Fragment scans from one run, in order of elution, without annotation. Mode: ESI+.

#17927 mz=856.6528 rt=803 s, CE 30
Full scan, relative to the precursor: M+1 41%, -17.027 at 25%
VS (> 60 %): 184.0735. M (5–25 %): 238.9612; 341.2659; 370.8557; 380.7083; 673.3796.

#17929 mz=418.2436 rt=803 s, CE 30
VS (> 60 %): 71.4045; 101.3186; 210.0529.

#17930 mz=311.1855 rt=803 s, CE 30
VS (> 60 %): 62.9779; 73.0942; 109.8714; 205.8914; 245.1790.

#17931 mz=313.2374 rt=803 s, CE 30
VS (> 60 %): 90.9708; 93.8907; 119.9134; 124.1164; 138.0071; 147.8545; 147.9337; 164.1276; 225.0357; 252.1426; 254.7965; 267.7823; 290.7732; 305.0057.

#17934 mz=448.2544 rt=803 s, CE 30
VS (> 60 %): 88.1120. S (25–60 %): 58.0308; 242.0682; 420.0139.

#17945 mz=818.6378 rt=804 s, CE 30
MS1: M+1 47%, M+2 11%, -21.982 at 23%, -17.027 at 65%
VS (> 60 %): 184.0738. S (25–60 %): 146.9823; 759.5156. M (5–25 %): 86.0963; 127.9135; 192.2047; 256.7840; 282.8245; 373.8578.

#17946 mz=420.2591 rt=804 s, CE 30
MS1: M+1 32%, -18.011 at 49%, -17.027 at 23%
VS (> 60 %): 65.0589; 77.9448; 170.9740; 224.7536; 298.7498; 313.2136.

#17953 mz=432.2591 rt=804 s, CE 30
VS (> 60 %): 88.1120. S (25–60 %): 51.0446; 53.8973; 69.9737; 105.9349; 383.0981; 411.4756.

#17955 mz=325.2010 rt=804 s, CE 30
VS (> 60 %): 67.6366; 93.8105; 98.4089; 100.1667; 123.0800; 123.5023; 193.1951; 229.3404; 253.0223.

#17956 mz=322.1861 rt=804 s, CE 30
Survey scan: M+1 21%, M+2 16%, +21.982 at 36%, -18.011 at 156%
VS (> 60 %): 58.4577; 59.7004; 59.8465; 60.5279; 80.1919; 83.2133; 109.0056; 267.1548.

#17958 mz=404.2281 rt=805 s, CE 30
VS (> 60 %): 88.1120. S (25–60 %): 59.0602; 92.0908; 182.8636; 368.2964.

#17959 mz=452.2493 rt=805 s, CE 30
VS (> 60 %): 131.6091; 224.6607; 239.1487. S (25–60 %): 73.1362; 352.0184.

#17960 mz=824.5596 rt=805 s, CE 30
VS (> 60 %): 184.0733.

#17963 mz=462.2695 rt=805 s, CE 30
VS (> 60 %): 53.1474; 56.8982; 63.6402; 88.1122; 92.7892; 117.8546; 199.7477.

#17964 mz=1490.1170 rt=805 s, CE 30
VS (> 60 %): 184.0743. M (5–25 %): 155.1550; 183.8243; 261.8980; 361.9005; 394.9497; 522.7295; 532.2108; 1025.0835.

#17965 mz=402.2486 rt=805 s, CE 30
VS (> 60 %): 88.1118; 102.1281; 102.9114; 254.0928; 398.8221.

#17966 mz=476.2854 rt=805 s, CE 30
VS (> 60 %): 88.1121; 104.6857; 119.3733; 132.5034; 225.3204; 377.1918.

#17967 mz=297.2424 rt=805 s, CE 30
VS (> 60 %): 53.8341; 54.5597; 116.3056; 116.5388; 202.6951; 223.2043.

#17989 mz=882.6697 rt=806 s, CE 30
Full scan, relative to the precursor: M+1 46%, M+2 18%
VS (> 60 %): 184.0729. M (5–25 %): 102.1016; 127.9362; 856.6580.

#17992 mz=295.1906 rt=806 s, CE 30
VS (> 60 %): 295.1156.

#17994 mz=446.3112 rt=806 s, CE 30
VS (> 60 %): 88.1118. S (25–60 %): 59.0603; 121.9014; 214.7733; 294.7003.

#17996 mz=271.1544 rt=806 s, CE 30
VS (> 60 %): 55.6857; 98.7315; 142.0997; 161.7567; 214.6406.

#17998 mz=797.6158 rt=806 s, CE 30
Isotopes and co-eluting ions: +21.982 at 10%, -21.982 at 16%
VS (> 60 %): 184.0732. M (5–25 %): 185.0765; 186.0777.

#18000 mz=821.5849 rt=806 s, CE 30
VS (> 60 %): 184.0731. M (5–25 %): 86.0965; 146.9815; 638.5185; 762.5198; 821.5938. W (≤ 5 %): 637.5182.

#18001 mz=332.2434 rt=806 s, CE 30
VS (> 60 %): 50.0417; 169.0845; 215.0142; 305.7453.

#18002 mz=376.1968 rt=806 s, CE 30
VS (> 60 %): 88.1121. S (25–60 %): 99.0445; 150.8770; 223.1984; 297.8337.

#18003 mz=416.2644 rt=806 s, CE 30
VS (> 60 %): 61.7132; 88.1122; 185.7259; 195.8443; 216.1798; 222.7368; 275.4502.

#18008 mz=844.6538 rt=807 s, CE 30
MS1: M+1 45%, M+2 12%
VS (> 60 %): 184.0732. M (5–25 %): 786.5968. W (≤ 5 %): 184.0524.

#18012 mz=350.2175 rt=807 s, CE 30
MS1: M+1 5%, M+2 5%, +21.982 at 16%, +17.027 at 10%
VS (> 60 %): 67.5351; 77.7443; 92.1414; 271.6811.

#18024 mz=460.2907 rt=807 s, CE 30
VS (> 60 %): 51.0354; 88.1121; 119.0852; 159.0652. S (25–60 %): 59.0604; 61.0730; 99.0947; 309.3712; 383.3181.

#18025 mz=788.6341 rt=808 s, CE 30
VS (> 60 %): 184.0733. M (5–25 %): 185.0766; 186.0778.

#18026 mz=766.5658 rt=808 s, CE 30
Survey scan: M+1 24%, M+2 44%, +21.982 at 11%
VS (> 60 %): 83.0853; 97.1010; 625.5387. S (25–60 %): 111.1168; 184.0746; 247.9077; 431.2982; 651.0599.

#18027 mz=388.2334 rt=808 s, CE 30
VS (> 60 %): 88.1118. S (25–60 %): 61.1091; 62.3922; 72.9386; 78.5674; 112.7406; 123.7792; 140.3497; 195.1397; 201.5356.

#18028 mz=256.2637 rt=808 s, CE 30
VS (> 60 %): 256.2632. M (5–25 %): 67.2640; 67.9716; 69.1980.

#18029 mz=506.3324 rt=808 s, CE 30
VS (> 60 %): 88.1122. S (25–60 %): 172.6602; 257.7783.

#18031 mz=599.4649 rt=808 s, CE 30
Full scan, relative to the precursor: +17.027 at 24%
VS (> 60 %): 89.0596; 133.0858. S (25–60 %): 99.0435; 284.1974; 349.2668.

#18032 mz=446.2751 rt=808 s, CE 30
VS (> 60 %): 88.1120. S (25–60 %): 126.0178; 356.3462.

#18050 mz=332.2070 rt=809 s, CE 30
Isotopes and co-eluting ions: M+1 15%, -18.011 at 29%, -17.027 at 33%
VS (> 60 %): 88.1116; 125.1321; 247.9786. S (25–60 %): 249.7729.

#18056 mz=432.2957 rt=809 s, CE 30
VS (> 60 %): 88.1120. S (25–60 %): 91.0524; 214.2666. M (5–25 %): 57.8972; 295.1688.

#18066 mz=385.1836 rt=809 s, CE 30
VS (> 60 %): 59.0598; 97.0647; 117.9795.

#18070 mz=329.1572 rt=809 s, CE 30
VS (> 60 %): 65.0494; 82.9997; 255.1216; 297.8591.

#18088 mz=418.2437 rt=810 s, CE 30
VS (> 60 %): 88.1119. S (25–60 %): 56.9330; 58.9658; 284.1829; 327.0229.

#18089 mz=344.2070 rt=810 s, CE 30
VS (> 60 %): 88.1119. S (25–60 %): 50.5566; 57.2607; 126.8644; 156.7373.

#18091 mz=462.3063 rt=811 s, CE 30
VS (> 60 %): 88.1121. S (25–60 %): 52.0571; 55.9445; 58.9773; 102.1279; 118.0595; 138.0065.

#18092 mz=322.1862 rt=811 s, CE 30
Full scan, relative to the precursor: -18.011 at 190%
VS (> 60 %): 50.8185; 57.8725; 67.4059; 81.3124; 124.2381; 160.3298.

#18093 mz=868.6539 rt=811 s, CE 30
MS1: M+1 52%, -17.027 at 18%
VS (> 60 %): 184.0731. M (5–25 %): 857.8719. W (≤ 5 %): 106.1124; 130.9447; 415.6955; 422.7313; 471.2273.

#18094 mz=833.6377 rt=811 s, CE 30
VS (> 60 %): 146.9818; 650.5200. S (25–60 %): 774.5159. M (5–25 %): 102.0551; 184.0742; 341.3054; 373.3062; 589.5587; 628.5436; 649.5201; 651.5191.

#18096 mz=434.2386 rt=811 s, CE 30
VS (> 60 %): 88.1121. S (25–60 %): 99.0437; 130.6602; 143.6730.

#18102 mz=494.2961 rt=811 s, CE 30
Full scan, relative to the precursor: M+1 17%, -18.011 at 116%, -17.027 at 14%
VS (> 60 %): 61.1379; 88.1122; 103.7144; 133.4752; 147.7978.

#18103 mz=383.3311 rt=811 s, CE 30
VS (> 60 %): 383.3305. M (5–25 %): 88.1122; 185.1600; 227.0035; 251.0003.

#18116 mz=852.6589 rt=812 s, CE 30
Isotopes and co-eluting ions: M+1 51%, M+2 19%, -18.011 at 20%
VS (> 60 %): 184.0735. M (5–25 %): 123.9223; 185.0768; 242.5291. W (≤ 5 %): 174.3734.

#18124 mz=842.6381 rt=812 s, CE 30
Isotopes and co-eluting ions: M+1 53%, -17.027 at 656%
VS (> 60 %): 615.5330. M (5–25 %): 170.0578; 224.8743; 615.6467.

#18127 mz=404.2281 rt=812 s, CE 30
VS (> 60 %): 88.1120. S (25–60 %): 69.9955; 75.9201; 136.1196; 264.8401.

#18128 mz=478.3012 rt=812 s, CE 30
VS (> 60 %): 88.1118. M (5–25 %): 59.0603; 94.6563; 121.7243; 126.4655; 308.7460.

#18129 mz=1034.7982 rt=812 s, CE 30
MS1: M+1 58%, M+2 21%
VS (> 60 %): 368.3513; 1034.7937. S (25–60 %): 184.1699; 385.2678. M (5–25 %): 131.0419; 651.5285; 733.6049; 741.9561; 1023.4989.

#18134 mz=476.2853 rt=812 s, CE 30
VS (> 60 %): 59.0603; 70.7745; 99.6152; 115.0225; 122.1427.

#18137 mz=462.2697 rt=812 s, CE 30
VS (> 60 %): 88.1120; 116.7489. S (25–60 %): 67.1304; 110.4711; 155.6367; 185.0186; 203.5428; 204.6544; 246.5396; 250.4682; 438.8089.

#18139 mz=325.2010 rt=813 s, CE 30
VS (> 60 %): 52.1270; 59.5504; 123.0800; 184.1573; 268.2205.

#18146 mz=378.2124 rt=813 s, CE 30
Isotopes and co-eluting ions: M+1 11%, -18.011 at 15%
VS (> 60 %): 62.5404; 106.0264; 111.9577; 378.2164.

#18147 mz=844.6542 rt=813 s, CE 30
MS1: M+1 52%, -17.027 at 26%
VS (> 60 %): 184.0731. M (5–25 %): 786.6058. W (≤ 5 %): 184.0524; 616.5431.

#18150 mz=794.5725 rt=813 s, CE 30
VS (> 60 %): 184.0733.

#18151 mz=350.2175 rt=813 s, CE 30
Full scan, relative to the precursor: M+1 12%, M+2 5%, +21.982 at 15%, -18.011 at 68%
VS (> 60 %): 58.1886; 60.8588; 64.1736; 65.6584; 135.0989; 163.5559; 207.3217; 207.4643; 248.2488; 295.6909.

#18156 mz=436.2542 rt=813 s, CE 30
VS (> 60 %): 149.0232. S (25–60 %): 167.0341. M (5–25 %): 57.0699; 94.0301.

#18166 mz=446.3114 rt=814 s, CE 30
VS (> 60 %): 88.1121. S (25–60 %): 55.5259; 85.5372; 148.2844; 228.1444.

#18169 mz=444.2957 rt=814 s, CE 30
VS (> 60 %): 50.8633; 88.1119; 93.3705. S (25–60 %): 65.4064; 65.4107; 67.4957; 69.3088; 94.7631; 163.1464; 193.2036.

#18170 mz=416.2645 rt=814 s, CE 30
VS (> 60 %): 88.1119. S (25–60 %): 78.5088; 88.5926; 89.3440.

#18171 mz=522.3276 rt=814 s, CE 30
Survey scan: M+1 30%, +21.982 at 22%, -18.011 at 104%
VS (> 60 %): 65.2882; 67.7795; 251.2568; 255.9259; 278.2879.

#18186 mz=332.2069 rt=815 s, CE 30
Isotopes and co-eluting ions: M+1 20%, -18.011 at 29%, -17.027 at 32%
VS (> 60 %): 56.0499; 77.4236; 114.2891; 117.1601; 150.0064; 281.4355.

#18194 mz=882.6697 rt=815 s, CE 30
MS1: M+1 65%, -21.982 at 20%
VS (> 60 %): 184.0732. M (5–25 %): 824.6202. W (≤ 5 %): 235.1303.

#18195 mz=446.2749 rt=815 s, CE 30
VS (> 60 %): 88.1118. S (25–60 %): 52.9934; 53.4295; 162.4765; 224.1108.

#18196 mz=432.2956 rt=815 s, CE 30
VS (> 60 %): 88.1120. S (25–60 %): 57.6227; 108.2823; 132.6502; 232.7337; 416.7422.

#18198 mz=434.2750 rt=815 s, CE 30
VS (> 60 %): 57.1429; 59.0599; 88.1120; 124.7195; 161.4370; 166.0364.

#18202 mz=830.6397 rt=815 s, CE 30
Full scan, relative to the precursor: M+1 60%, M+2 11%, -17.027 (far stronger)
VS (> 60 %): 603.5349. M (5–25 %): 170.0577; 184.0735; 265.2513; 604.5355.

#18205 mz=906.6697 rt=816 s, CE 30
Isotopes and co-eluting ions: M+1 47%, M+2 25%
VS (> 60 %): 184.0732. M (5–25 %): 121.1001; 848.6078. W (≤ 5 %): 295.2302.

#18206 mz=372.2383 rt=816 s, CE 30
VS (> 60 %): 88.1121. S (25–60 %): 65.4010; 92.5360.

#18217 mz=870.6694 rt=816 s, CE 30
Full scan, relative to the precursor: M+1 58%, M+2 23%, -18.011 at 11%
VS (> 60 %): 184.0732. S (25–60 %): 687.5322. M (5–25 %): 146.9817; 688.5380; 811.5249. W (≤ 5 %): 812.6270.

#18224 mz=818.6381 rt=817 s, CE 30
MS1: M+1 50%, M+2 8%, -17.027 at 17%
VS (> 60 %): 184.0729. M (5–25 %): 193.9538; 360.3667; 647.1380; 760.5858. W (≤ 5 %): 122.9096; 127.0858; 303.0376.

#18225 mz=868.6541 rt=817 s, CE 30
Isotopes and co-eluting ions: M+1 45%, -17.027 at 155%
VS (> 60 %): 184.0735. M (5–25 %): 187.0823; 199.1426; 238.0747; 346.6652; 412.0883; 607.8217.

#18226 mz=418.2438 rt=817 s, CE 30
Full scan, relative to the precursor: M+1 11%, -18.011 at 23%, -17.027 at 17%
VS (> 60 %): 51.9881; 62.2099; 63.6849.

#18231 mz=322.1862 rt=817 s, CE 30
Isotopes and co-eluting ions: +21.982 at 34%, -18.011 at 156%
VS (> 60 %): 113.2621; 113.9275; 156.6555.

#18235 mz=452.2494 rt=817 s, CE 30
VS (> 60 %): 163.8955; 226.9295; 239.1471; 299.9871; 372.7328.

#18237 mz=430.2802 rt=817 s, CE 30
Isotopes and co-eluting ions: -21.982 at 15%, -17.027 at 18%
VS (> 60 %): 57.3277; 88.1121; 117.7595; 140.4118; 260.2498.

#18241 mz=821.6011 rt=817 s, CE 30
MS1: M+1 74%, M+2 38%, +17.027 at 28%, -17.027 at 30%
VS (> 60 %): 184.0738. S (25–60 %): 146.9817; 605.5527. M (5–25 %): 166.0385; 526.5103.

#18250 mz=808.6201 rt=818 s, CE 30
VS (> 60 %): 184.0732. S (25–60 %): 146.9816; 625.5165. M (5–25 %): 86.0963; 603.5346; 749.5081. W (≤ 5 %): 626.5200.

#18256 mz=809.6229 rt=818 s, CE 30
VS (> 60 %): 184.0732. S (25–60 %): 146.9817. M (5–25 %): 86.0963; 185.0766; 604.5391; 626.5208; 750.5134.

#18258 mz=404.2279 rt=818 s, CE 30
VS (> 60 %): 56.1688; 60.1078; 63.0644; 64.6284; 65.9105; 88.1119; 159.6928; 327.4784.

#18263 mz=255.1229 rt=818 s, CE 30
VS (> 60 %): 52.7855; 53.4783; 53.8013; 82.6138; 110.3442.

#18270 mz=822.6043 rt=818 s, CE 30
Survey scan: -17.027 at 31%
VS (> 60 %): 184.0733. M (5–25 %): 105.9550; 146.9817; 606.5506.

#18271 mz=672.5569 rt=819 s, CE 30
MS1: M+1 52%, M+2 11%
VS (> 60 %): 89.0596; 133.0857; 143.9656. S (25–60 %): 383.6794; 502.4216.

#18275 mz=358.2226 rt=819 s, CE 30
VS (> 60 %): 154.2659; 161.1374.

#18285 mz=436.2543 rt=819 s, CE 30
VS (> 60 %): 149.0234. M (5–25 %): 56.0822; 84.9889; 167.0342; 276.8269; 426.3532.

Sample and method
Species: Caenorhabditis elegans
MS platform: Thermo Orbitrap ID-X Tribrid
Study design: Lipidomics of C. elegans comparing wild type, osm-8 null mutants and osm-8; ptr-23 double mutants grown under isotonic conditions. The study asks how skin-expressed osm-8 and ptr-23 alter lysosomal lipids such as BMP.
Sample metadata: medium: NGM plates with OP50, 51 mM NaCl; material: whole worms (day 1 adults); method: positive mode lipidomics, C18; genotype: wild type; time: day 1 adult
Dataset: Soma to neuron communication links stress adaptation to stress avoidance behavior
